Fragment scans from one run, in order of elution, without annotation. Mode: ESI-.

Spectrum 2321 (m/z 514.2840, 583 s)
514.2840 999

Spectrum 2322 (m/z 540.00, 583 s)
540.0000 999

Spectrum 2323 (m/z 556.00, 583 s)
124.0070 39
556.0000 999

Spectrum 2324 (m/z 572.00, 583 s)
572.0000 999

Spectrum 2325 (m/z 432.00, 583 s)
432.0000 999

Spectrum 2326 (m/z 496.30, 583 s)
496.3000 999

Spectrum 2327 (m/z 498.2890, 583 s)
498.2890 999

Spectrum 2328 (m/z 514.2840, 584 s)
514.2840 999

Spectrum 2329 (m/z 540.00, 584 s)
540.0000 999

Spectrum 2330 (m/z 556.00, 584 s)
556.0000 999

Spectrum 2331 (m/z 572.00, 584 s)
572.0000 999

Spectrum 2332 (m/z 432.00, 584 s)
432.0000 999

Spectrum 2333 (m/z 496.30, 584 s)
496.3000 999

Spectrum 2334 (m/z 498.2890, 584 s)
498.2890 999

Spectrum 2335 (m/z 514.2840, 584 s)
514.2840 999

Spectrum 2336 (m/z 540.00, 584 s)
540.0000 999

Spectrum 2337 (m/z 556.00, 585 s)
556.0000 999

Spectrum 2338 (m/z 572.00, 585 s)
572.0000 999

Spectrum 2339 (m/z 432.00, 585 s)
432.0000 999

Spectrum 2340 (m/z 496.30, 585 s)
496.3000 999

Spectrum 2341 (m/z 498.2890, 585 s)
498.2890 999

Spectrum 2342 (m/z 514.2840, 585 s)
514.2840 999

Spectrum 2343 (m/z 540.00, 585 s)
540.0000 999

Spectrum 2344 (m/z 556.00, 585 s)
556.0000 999

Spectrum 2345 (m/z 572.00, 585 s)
572.0000 999

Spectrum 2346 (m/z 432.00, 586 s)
432.0000 999

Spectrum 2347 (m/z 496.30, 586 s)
496.3000 999

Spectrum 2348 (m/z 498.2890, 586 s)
498.2890 999

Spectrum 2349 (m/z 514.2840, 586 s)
514.2840 999

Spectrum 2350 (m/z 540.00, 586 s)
540.0000 999

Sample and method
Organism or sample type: Mus musculus
Acquired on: Thermo TSQ Quantiva
Preparation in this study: Bile acids extracted in methanol with recovery spikes; bile, liver and intestine diluted and filtered. UHPLC gradient (33 min) on Thermo TSQ Quantiva, targeted quantification in Skyline against standard curves.
Run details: treatment: choline-deficient high-fat diet (CDAHFD) for 8 weeks; method: bile acid analysis, targeted LC-MS; genotype: wild type (TCF7L2 LoxP/LoxP control); material: Liver
Data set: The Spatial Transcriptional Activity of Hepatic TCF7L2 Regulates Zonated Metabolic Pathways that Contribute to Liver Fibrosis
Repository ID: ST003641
